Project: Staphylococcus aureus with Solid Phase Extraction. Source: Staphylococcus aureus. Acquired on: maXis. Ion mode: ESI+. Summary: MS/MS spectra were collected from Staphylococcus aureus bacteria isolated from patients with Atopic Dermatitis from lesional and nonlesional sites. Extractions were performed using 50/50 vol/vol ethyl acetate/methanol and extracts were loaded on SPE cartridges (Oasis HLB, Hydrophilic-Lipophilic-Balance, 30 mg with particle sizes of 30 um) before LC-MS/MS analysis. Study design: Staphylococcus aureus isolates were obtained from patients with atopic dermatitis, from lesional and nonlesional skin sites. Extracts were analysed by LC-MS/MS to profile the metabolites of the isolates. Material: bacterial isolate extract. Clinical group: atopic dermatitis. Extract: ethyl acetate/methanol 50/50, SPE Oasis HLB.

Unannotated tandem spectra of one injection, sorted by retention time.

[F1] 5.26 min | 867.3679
Dominant (above 25% of base peak)	453.1664; 454.1662
Intermediate (5-25%)	455.1693; 457.1739; 437.0959; 456.1660
Minor (below 5%)	438.1949; 487.1172; 589.0936; 448.8224; 823.0642; 394.2407; 355.3753; 753.0112

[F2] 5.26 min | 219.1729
Dominant (above 25% of base peak)	219.1722
Intermediate (5-25%)	117.9156; 203.1471
Minor (below 5%)	203.3089

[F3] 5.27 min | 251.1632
Dominant (above 25% of base peak)	251.1640
Intermediate (5-25%)	195.1022; 95.0514; 211.0142; 229.9954; 167.0562; 247.9954
Minor (below 5%)	208.1163

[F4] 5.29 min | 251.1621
Dominant (above 25% of base peak)	251.1650
Intermediate (5-25%)	195.1009; 178.0743; 139.0360; 228.8699
Minor (below 5%)	249.1880; 234.1041

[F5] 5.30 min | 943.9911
Dominant (above 25% of base peak)	944.0002
Intermediate (5-25%)	356.9960; 251.1982; 727.0200; 271.1685; 597.3228; 321.2349; 509.8228; 366.9517; 593.7164; 803.6085; 639.0936

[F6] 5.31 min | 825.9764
Dominant (above 25% of base peak)	825.9686
Intermediate (5-25%)	307.9778; 544.0212; 582.9405; 227.9343; 695.9503; 566.9722; 266.8762; 470.9104; 269.9576; 429.2637; 663.4271; 449.8996; 234.9637

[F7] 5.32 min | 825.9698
Dominant (above 25% of base peak)	825.9686
Intermediate (5-25%)	693.9509; 243.8925; 337.8814; 437.1934; 581.8368; 239.9472; 626.9095; 254.9611; 245.8915; 581.9598; 341.9108; 467.8980; 335.9034

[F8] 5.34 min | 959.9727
Dominant (above 25% of base peak)	959.9704; 957.9968; 269.1472
Intermediate (5-25%)	789.9681; 217.1279; 333.0287; 426.0078; 437.1851; 939.1874; 351.1063; 745.0286; 437.1383; 817.0049; 769.8983

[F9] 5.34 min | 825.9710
Dominant (above 25% of base peak)	825.9677
Intermediate (5-25%)	228.9174; 693.9453; 338.0371; 263.9015; 559.9429; 694.9547; 250.9056; 541.0154; 194.9680; 357.8958; 583.9444; 695.9268; 201.1160

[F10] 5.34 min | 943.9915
Dominant (above 25% of base peak)	943.9875
Intermediate (5-25%)	570.9292; 314.1588; 444.9178; 547.9858; 301.9592; 212.0898; 657.9644; 891.6838; 881.1616; 929.5057; 554.2047; 726.9800
Minor (below 5%)	447.2664

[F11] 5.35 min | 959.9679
Dominant (above 25% of base peak)	957.9785; 959.9631; 279.1424
Intermediate (5-25%)	937.3806; 914.8117; 746.9675; 938.0148; 958.0511; 416.8667; 267.1146; 918.9779; 956.9916; 348.9919; 385.2255

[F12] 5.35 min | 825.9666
Dominant (above 25% of base peak)	825.9684
Intermediate (5-25%)	581.9609; 263.9044; 563.9821; 227.9265; 407.9021; 248.9147; 266.8787; 773.0695; 264.8969; 551.0270; 367.9006; 355.9136; 418.9232

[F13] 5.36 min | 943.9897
Dominant (above 25% of base peak)	943.9852
Intermediate (5-25%)	209.1516; 240.0432; 709.5499; 812.8416; 404.9202; 657.2742; 277.2616; 475.0903; 841.1253; 701.2471
Minor (below 5%)	499.3062; 648.7955

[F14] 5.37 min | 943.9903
Dominant (above 25% of base peak)	944.0023
Intermediate (5-25%)	401.0856; 661.8641; 275.0025; 538.9443; 695.6657; 344.1851; 802.2578; 494.1159; 790.8320; 902.0057; 743.2419; 426.2227; 431.0736

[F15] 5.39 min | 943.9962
Dominant (above 25% of base peak)	943.9894
Intermediate (5-25%)	735.0514; 281.1373; 880.8198; 456.9402; 619.7062; 331.1351; 316.8275; 722.9881; 533.1143; 378.1110
Minor (below 5%)	886.2535; 846.9778

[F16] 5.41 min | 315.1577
Dominant (above 25% of base peak)	315.1551
Intermediate (5-25%)	278.9773; 271.1516; 82.0707; 256.1253; 177.0993; 177.1600

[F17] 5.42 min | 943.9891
Dominant (above 25% of base peak)	943.9915
Intermediate (5-25%)	412.9586; 896.7507; 771.0222; 198.0006; 112.0274

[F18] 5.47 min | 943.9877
Dominant (above 25% of base peak)	943.9890
Intermediate (5-25%)	549.0049; 538.5027; 469.1882; 229.9132; 338.2203; 581.1528; 613.1845; 791.0362; 639.8542; 932.4343; 325.1309
Minor (below 5%)	886.5349; 881.1456

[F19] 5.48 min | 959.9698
Dominant (above 25% of base peak)	959.9601; 958.0020
Intermediate (5-25%)	334.9562; 274.1483; 560.6414; 473.0642; 236.9535; 335.9037; 957.4504; 854.3992; 321.9321; 826.9617; 947.0369; 957.9488

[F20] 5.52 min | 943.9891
Dominant (above 25% of base peak)	943.9794
Intermediate (5-25%)	731.0150; 252.9892; 364.8705; 883.9570; 928.9619; 256.8386; 348.8797; 570.2296; 501.9542; 790.9534; 910.3889

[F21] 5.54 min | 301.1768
Dominant (above 25% of base peak)	301.1769
Intermediate (5-25%)	281.2429; 280.0182; 299.1971

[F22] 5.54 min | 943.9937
Dominant (above 25% of base peak)	944.0010
Intermediate (5-25%)	742.2972; 402.1175; 495.0803; 804.0593; 327.1648; 697.4199; 272.8589; 405.7118; 764.2149; 635.7483
Minor (below 5%)	919.5850

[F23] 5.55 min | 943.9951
Dominant (above 25% of base peak)	943.9907
Intermediate (5-25%)	324.1612; 898.0403; 435.0324; 400.9802; 437.1076; 519.2330; 453.9347; 543.1674; 869.0456

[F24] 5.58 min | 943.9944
Dominant (above 25% of base peak)	943.9894
Intermediate (5-25%)	339.2352; 910.3293; 926.6882; 730.9268; 349.0549; 350.1187
Minor (below 5%)	781.0228; 774.8654

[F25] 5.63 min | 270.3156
Dominant (above 25% of base peak)	270.3170
Intermediate (5-25%)	191.1421; 158.1870; 137.1238; 251.2456; 209.1087; 97.1047; 225.2187; 253.1610

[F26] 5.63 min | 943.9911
Dominant (above 25% of base peak)	943.9829
Intermediate (5-25%)	815.3325; 175.0321; 231.8473; 452.9182; 249.7489; 794.0396; 543.0779
Minor (below 5%)	906.3214; 251.9199; 619.3850; 644.0026; 743.3525; 779.8580

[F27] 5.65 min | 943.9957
Dominant (above 25% of base peak)	943.9956; 722.6457
Intermediate (5-25%)	347.1450; 553.2358; 333.2017; 477.7968; 941.6738; 673.2604; 655.4255; 162.8788

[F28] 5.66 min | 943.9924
Dominant (above 25% of base peak)	943.9894
Intermediate (5-25%)	347.1740; 882.1226; 635.1378; 858.8170; 941.1401; 536.0112; 578.9695
Minor (below 5%)	245.8448

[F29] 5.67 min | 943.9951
Dominant (above 25% of base peak)	943.9930
Intermediate (5-25%)	630.6207; 377.8846; 368.0135; 340.2020; 668.9146; 925.1738; 929.4771; 563.4748; 790.0215; 887.5814
Minor (below 5%)	293.9362

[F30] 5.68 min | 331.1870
Dominant (above 25% of base peak)	331.1840
Intermediate (5-25%)	202.1113; 274.0796; 265.2106; 277.1679; 216.8675; 329.1043

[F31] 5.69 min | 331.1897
Dominant (above 25% of base peak)	139.1482; 255.2290; 276.1592; 284.2873; 124.0865; 329.2234; 122.0805; 274.1671; 268.8811; 195.1173

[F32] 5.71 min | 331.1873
Dominant (above 25% of base peak)	274.1655; 274.1380; 165.1162; 329.1599

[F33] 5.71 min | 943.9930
Dominant (above 25% of base peak)	943.9936
Intermediate (5-25%)	818.0843; 346.9287; 373.1689; 564.7705; 862.9872; 375.0472; 581.1801; 884.8494; 322.8843; 332.2029
Minor (below 5%)	279.8723; 675.0945

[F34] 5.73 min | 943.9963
Dominant (above 25% of base peak)	943.9900
Intermediate (5-25%)	206.8768; 486.9499; 892.9344; 449.8501; 763.0009; 82.0110; 745.2612; 543.1012; 612.8457; 581.1196
Minor (below 5%)	817.0469; 787.0005

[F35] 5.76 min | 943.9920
Dominant (above 25% of base peak)	943.9877
Intermediate (5-25%)	197.1240; 651.1219; 489.0775; 732.0975; 729.0302; 435.1527; 614.4278; 450.7314; 361.1598; 409.7257; 825.6325; 285.1118; 595.1042

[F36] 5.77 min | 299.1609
Dominant (above 25% of base peak)	299.1621
Intermediate (5-25%)	257.2455; 282.2772; 127.1435; 247.0864; 283.2812; 178.9972; 85.0962; 159.9743

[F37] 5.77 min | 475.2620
Dominant (above 25% of base peak)	475.2657
Intermediate (5-25%)	299.0987; 177.1211; 229.1516; 265.1166; 413.2731; 175.1125; 198.8654; 415.1029; 415.8881; 371.1680; 360.8108; 415.0724
Minor (below 5%)	379.2163

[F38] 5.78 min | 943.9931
Dominant (above 25% of base peak)	943.9870
Intermediate (5-25%)	166.0786; 676.9550; 336.1434; 568.0877; 742.1255; 860.4009; 462.4481
Minor (below 5%)	589.2261; 735.3732; 880.9591; 906.0782; 244.9825; 763.2719

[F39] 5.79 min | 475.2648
Dominant (above 25% of base peak)	475.2633
Intermediate (5-25%)	259.1028; 397.1094; 428.1371; 151.9822; 287.1093; 348.2370; 390.9120; 432.9431

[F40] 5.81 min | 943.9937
Dominant (above 25% of base peak)	481.0451; 293.1882; 924.9446; 613.4077; 395.1272; 463.0896; 596.8944; 854.7070; 657.2674; 398.0429; 660.9686
Intermediate (5-25%)	842.9641

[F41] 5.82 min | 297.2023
Dominant (above 25% of base peak)	297.1978
Intermediate (5-25%)	109.1033; 221.1563; 279.2296; 255.2398

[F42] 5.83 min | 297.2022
Dominant (above 25% of base peak)	297.2012
Intermediate (5-25%)	257.2442; 281.1754; 277.1215; 279.2303; 281.2082; 239.2439

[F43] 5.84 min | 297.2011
Dominant (above 25% of base peak)	297.2038
Intermediate (5-25%)	155.1274; 111.1160; 239.2355; 257.2379; 245.2245; 256.9243; 240.2381; 275.2545; 295.2537; 258.2444; 279.2292; 266.2472
Minor (below 5%)	149.8175

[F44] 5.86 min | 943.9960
Dominant (above 25% of base peak)	943.9979
Intermediate (5-25%)	285.0365; 290.7905; 677.9701; 424.9330; 342.9269; 341.2124; 483.8148; 916.9918; 836.9942
Minor (below 5%)	802.0300; 618.1440

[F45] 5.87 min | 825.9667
Dominant (above 25% of base peak)	825.9647; 371.2380
Intermediate (5-25%)	460.9713; 359.8952; 263.8975; 266.8528; 291.9382; 673.9718; 766.8320; 191.9548; 215.0606; 266.8850; 780.0360; 638.9658

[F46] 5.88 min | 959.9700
Dominant (above 25% of base peak)	959.9833
Intermediate (5-25%)	957.9894; 601.9561; 401.1918; 355.8867; 617.9663; 922.0442; 501.0186; 247.0755; 439.3594; 272.9179; 957.9357; 828.9908; 497.9836

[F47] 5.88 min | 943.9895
Dominant (above 25% of base peak)	943.9865
Intermediate (5-25%)	433.8661; 570.7971; 684.8822; 213.8622; 941.1818; 941.9577; 313.0059

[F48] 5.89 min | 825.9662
Dominant (above 25% of base peak)	825.9581; 357.9046; 428.9180
Intermediate (5-25%)	467.9335; 695.9758; 377.9066; 378.8767; 285.9823; 166.0274; 427.9068; 299.9260; 693.9402; 266.8994; 561.9263

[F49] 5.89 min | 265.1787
Dominant (above 25% of base peak)	265.1798
Intermediate (5-25%)	206.0913; 205.1594; 250.1476; 225.1225

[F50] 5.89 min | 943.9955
Dominant (above 25% of base peak)	943.9869
Intermediate (5-25%)	472.7200; 903.0792; 490.7503; 610.6879; 903.7264; 573.0768; 465.2557; 895.3108; 880.1259; 661.9867; 767.8253
Minor (below 5%)	843.5120

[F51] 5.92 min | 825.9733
Dominant (above 25% of base peak)	825.9658
Intermediate (5-25%)	339.9332; 247.9295; 556.8714; 387.8816; 583.9037; 631.3695; 264.8815; 339.8972; 469.9105; 487.1921; 388.9465; 474.1778; 568.4428

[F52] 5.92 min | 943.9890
Dominant (above 25% of base peak)	943.9910
Intermediate (5-25%)	462.1229; 320.9344; 324.0276; 382.2593; 902.0273; 653.7990; 258.9565; 835.9979; 466.1291; 399.1974; 368.2493; 479.9113; 754.3290

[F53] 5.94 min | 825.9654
Dominant (above 25% of base peak)	825.9668; 208.9379; 693.9426
Intermediate (5-25%)	290.0101; 315.8968; 338.8875; 337.8981; 579.1774; 265.9021; 751.8650; 388.9740; 789.4775; 570.9012; 274.9748

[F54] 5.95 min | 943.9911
Dominant (above 25% of base peak)	943.9906
Intermediate (5-25%)	446.1768; 517.6818; 699.9003; 395.2742; 840.0208; 594.8262; 492.0721; 941.5302
Minor (below 5%)	908.1615

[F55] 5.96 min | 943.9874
Dominant (above 25% of base peak)	943.9872
Intermediate (5-25%)	783.0624; 191.0810; 323.1196; 171.0074; 722.4810; 501.9521; 845.0275; 339.1818; 753.4193; 869.0396; 701.2280; 898.8254; 855.1468

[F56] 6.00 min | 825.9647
Dominant (above 25% of base peak)	825.9706
Intermediate (5-25%)	355.9066; 427.8976; 116.9605; 310.8969; 793.4339; 806.0399; 449.9555; 559.9310; 167.0657; 315.8883; 693.9490; 245.8925; 216.0976

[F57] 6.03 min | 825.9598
Dominant (above 25% of base peak)	825.9714
Intermediate (5-25%)	693.9445; 245.8843; 268.0155; 213.9176; 336.8923; 695.9315; 444.2559; 254.9282; 578.9602; 261.9018; 822.9996; 192.0848; 262.9364

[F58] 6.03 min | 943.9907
Dominant (above 25% of base peak)	943.9913
Intermediate (5-25%)	908.8828; 652.8707; 554.6372; 371.1681; 427.0696; 568.0820; 489.9659; 356.8810; 679.1099; 916.8463; 926.5406; 560.7465
Minor (below 5%)	305.1259

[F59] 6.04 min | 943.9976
Dominant (above 25% of base peak)	293.1207; 240.2198; 587.8016; 901.8299; 426.9646; 441.2312; 595.4139; 789.8034; 941.5211; 612.3148
Intermediate (5-25%)	548.8945

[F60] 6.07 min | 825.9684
Dominant (above 25% of base peak)	825.9565; 693.9405
Intermediate (5-25%)	212.9148; 341.9525; 696.9479; 256.9223; 293.1353; 770.0798; 469.9395; 513.2111; 581.9238; 366.9505; 263.9087; 447.9189

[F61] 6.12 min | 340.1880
Dominant (above 25% of base peak)	299.1640; 317.1687; 300.1648
Intermediate (5-25%)	318.1803; 240.9827; 212.0955; 317.1035; 301.1740
Minor (below 5%)	299.9439; 299.2933

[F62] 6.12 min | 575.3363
Dominant (above 25% of base peak)	299.1635; 317.1693
Intermediate (5-25%)	300.1623; 315.1428; 342.1972; 389.1336; 317.1299; 172.9798; 284.9109; 196.8693; 512.0781; 467.2723
Minor (below 5%)	316.1629; 407.2109

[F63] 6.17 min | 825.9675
Dominant (above 25% of base peak)	825.9615
Intermediate (5-25%)	265.8959; 581.9521; 245.9480; 477.3897; 413.9011; 191.9615; 357.9032; 566.9648; 320.9170; 325.2251; 693.9742; 349.0605; 314.9433

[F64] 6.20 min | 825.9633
Dominant (above 25% of base peak)	825.9553; 357.9091
Intermediate (5-25%)	226.8928; 358.8820; 457.1570; 359.9052; 823.0305; 260.8984; 247.8853; 581.9305; 355.9101; 226.9446; 675.9335; 248.8918

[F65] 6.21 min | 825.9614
Dominant (above 25% of base peak)	825.9628; 823.0198
Intermediate (5-25%)	581.9268; 449.9251; 164.9295; 337.8966; 355.9064; 391.9588; 386.9553; 457.9695; 682.9726; 693.9454; 344.2350; 728.9568

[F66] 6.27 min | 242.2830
Dominant (above 25% of base peak)	201.1889; 202.1860; 148.9601; 109.1021
Intermediate (5-25%)	201.1517

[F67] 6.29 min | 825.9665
Dominant (above 25% of base peak)	825.9664
Intermediate (5-25%)	395.2672; 254.9490; 267.9982; 361.8884; 693.9384; 695.9764; 781.0204; 583.9360; 135.9654; 580.9115; 351.9084; 678.0016; 270.9711

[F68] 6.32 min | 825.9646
Dominant (above 25% of base peak)	825.9640; 266.8718; 693.9399
Intermediate (5-25%)	656.9602; 382.9378; 581.9307; 185.9359; 252.9331; 263.9003; 245.8935; 205.0832; 822.0190; 378.8966; 337.8997

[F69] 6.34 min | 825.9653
Dominant (above 25% of base peak)	825.9589
Intermediate (5-25%)	302.9898; 337.9059; 201.0629; 375.1918; 527.2750; 678.0092; 736.9787; 256.9328; 264.8970; 419.9018; 693.9551; 469.9057; 562.9197

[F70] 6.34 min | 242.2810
Dominant (above 25% of base peak)	242.2808
Minor (below 5%)	225.2237

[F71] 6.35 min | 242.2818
Dominant (above 25% of base peak)	242.2838
Minor (below 5%)	102.2458

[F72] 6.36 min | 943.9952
Dominant (above 25% of base peak)	943.9936
Intermediate (5-25%)	940.5178; 453.9465; 399.1956; 205.0914; 428.3305; 772.1097; 899.9864; 392.8496; 607.0360; 784.8179; 278.8733
Minor (below 5%)	658.1006

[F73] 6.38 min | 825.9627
Dominant (above 25% of base peak)	825.9702; 327.9823; 693.9296; 293.1769
Intermediate (5-25%)	272.9256; 585.0099; 353.9389; 248.8923; 266.8802; 569.0774; 420.8133; 787.9720; 695.8896; 451.9085

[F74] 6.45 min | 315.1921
Dominant (above 25% of base peak)	315.1911
Intermediate (5-25%)	211.0985; 212.9835

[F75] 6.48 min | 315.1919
Dominant (above 25% of base peak)	315.1908
Intermediate (5-25%)	279.2234; 255.1471; 261.1440; 257.8790; 313.2389

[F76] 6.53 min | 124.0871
Dominant (above 25% of base peak)	124.0892; 123.0841
Intermediate (5-25%)	124.0346; 124.1513

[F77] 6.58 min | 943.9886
Dominant (above 25% of base peak)	944.0012
Intermediate (5-25%)	374.9420; 896.7925; 320.8480; 140.0702; 224.9424; 666.9498; 490.1209; 362.1978; 537.5249; 699.2884; 674.5630; 647.0235; 364.0957

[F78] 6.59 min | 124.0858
Dominant (above 25% of base peak)	124.0853
Intermediate (5-25%)	124.0379
Minor (below 5%)	123.0747

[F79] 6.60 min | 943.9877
Dominant (above 25% of base peak)	943.9829
Intermediate (5-25%)	135.1017; 558.0717; 372.9483; 449.1658; 880.1038; 353.0542; 468.0864; 866.2660; 823.5475; 520.8100
Minor (below 5%)	690.9688; 218.8978; 900.9045

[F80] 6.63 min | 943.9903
Dominant (above 25% of base peak)	944.0006
Intermediate (5-25%)	559.8538; 538.7394; 407.3011; 475.9597; 844.7375; 256.9476; 490.9962; 942.2924; 545.9449; 315.0094
Minor (below 5%)	768.5247

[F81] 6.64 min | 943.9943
Dominant (above 25% of base peak)	943.9852
Intermediate (5-25%)	234.9290; 901.0333; 377.9854; 940.0340; 767.6576; 940.5270; 204.7903; 804.8309; 941.0566; 829.3252
Minor (below 5%)	343.1950; 599.7330

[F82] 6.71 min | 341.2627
Dominant (above 25% of base peak)	341.2653
Intermediate (5-25%)	96.0669; 225.0111

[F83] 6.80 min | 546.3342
Dominant (above 25% of base peak)	487.2961; 375.1723; 376.1746; 263.0449; 488.3026; 319.1066; 431.2294
Intermediate (5-25%)	432.2345; 320.1193; 264.0526; 319.0633; 299.9200
Minor (below 5%)	506.3029; 123.1202

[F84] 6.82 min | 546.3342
Dominant (above 25% of base peak)	487.2942; 375.1711; 263.0463; 319.1093; 488.2929
Intermediate (5-25%)	431.2330; 376.1748; 432.2322; 264.0505; 433.2351
Minor (below 5%)	489.3021; 509.2852; 320.1142; 487.2184

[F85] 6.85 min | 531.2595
Dominant (above 25% of base peak)	531.2597
Intermediate (5-25%)	375.1759; 319.1084; 516.2353; 487.2913; 376.1730
Minor (below 5%)	487.2630; 488.3038; 263.0424; 277.0610; 312.2636; 267.1320; 264.0448; 377.1730

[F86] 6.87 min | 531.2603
Dominant (above 25% of base peak)	531.2628
Intermediate (5-25%)	487.2990; 375.1715; 488.3005
Minor (below 5%)	489.3095; 311.3077; 171.1055; 279.0180; 475.0112; 516.2332; 488.2362; 376.1864; 515.2279; 319.1010

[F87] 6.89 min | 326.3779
Dominant (above 25% of base peak)	326.3781
Intermediate (5-25%)	150.1415; 285.2810; 264.2083; 285.2514; 184.2045; 273.2561; 175.1447; 324.2057; 311.3121

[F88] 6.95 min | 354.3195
Dominant (above 25% of base peak)	331.2998; 354.3180; 117.0672; 135.0842; 349.3126; 263.2411; 230.1428; 139.0735; 131.0778; 264.2436; 315.2827; 210.1878; 313.2910
Intermediate (5-25%)	351.9261

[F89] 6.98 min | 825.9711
Dominant (above 25% of base peak)	825.9658
Intermediate (5-25%)	582.1702; 579.9332; 248.8991; 359.8910; 261.1683; 265.9937; 747.0370; 581.9424; 449.9091; 663.0765; 357.9108; 374.8946; 429.0558

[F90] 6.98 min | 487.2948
Dominant (above 25% of base peak)	375.1657; 431.2400; 319.1107; 263.0385
Intermediate (5-25%)	431.2059; 485.1971; 264.0356; 432.2458; 377.1858; 433.2342; 197.0858; 409.3046; 376.0825; 393.1723

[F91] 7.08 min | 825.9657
Dominant (above 25% of base peak)	825.9640; 693.9349; 584.8903; 263.9028; 269.1470
Intermediate (5-25%)	336.8711; 719.2947; 243.9358; 498.3041; 245.8823; 378.9003; 767.5067; 823.4307; 266.8780
